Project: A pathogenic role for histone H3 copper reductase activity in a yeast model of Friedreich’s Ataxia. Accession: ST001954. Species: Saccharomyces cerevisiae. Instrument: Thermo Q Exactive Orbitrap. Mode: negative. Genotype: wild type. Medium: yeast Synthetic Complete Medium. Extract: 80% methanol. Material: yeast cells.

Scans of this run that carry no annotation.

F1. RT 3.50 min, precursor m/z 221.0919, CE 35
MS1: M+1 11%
strong (>30%): 73.0392
medium (5-30%): 147.0437 164.0703 221.0921

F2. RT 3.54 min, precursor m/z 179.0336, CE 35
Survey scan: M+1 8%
strong (>30%): 78.9844
medium (5-30%): 50.9974 57.4092 61.8557 83.3739 91.2643 93.2540 103.8347 118.9441 143.4534

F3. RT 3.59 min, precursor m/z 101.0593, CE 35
strong (>30%): 59.0125 60.0076
medium (5-30%): 57.0332 59.0235
weak (<5%): 71.0123

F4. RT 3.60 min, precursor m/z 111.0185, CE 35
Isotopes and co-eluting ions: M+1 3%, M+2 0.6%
strong (>30%): 68.9943 87.0074
medium (5-30%): 69.0331

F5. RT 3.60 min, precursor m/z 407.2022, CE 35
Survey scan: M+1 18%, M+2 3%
strong (>30%): 188.0915
medium (5-30%): 88.0389 142.0858 146.0808 218.1026

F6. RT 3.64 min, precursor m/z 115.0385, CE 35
strong (>30%): 73.0280
medium (5-30%): 60.9917 72.0440 72.9682 74.0232 90.9033 99.0073 99.9243
weak (<5%): 67.0558 71.0487

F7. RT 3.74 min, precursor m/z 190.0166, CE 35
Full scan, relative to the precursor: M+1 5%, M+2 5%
strong (>30%): 59.0125 73.0280 87.0072 113.0424 155.0453
medium (5-30%): 60.8956 74.0232 85.0282 112.0390 112.0640 113.0704 143.0444 153.8225

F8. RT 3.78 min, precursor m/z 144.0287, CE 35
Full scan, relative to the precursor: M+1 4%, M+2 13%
strong (>30%): 100.0025
medium (5-30%): 57.0332 72.0076 83.0487 99.0436 100.0389 101.0593 127.0385 144.0288
weak (<5%): 71.0124 71.0488

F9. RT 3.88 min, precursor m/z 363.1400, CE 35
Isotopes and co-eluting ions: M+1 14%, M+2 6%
strong (>30%): 100.0025 144.0287
medium (5-30%): 88.0389 100.0388 146.0809 218.1025

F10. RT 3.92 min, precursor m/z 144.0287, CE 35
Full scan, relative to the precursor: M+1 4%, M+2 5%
strong (>30%): 59.0124
medium (5-30%): 57.0332

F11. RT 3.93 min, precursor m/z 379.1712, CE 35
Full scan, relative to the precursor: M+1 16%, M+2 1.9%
strong (>30%): 74.0232 88.0389 116.0338 160.0601
medium (5-30%): 70.0284 98.0232 146.0809 215.1026 218.1024 229.1183

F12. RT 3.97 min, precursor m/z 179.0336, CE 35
strong (>30%): 72.9916 119.0487 135.0437 163.0386
medium (5-30%): 54.0183 79.9060 101.0229 116.0337 137.0703 146.8417 148.0800 151.0146
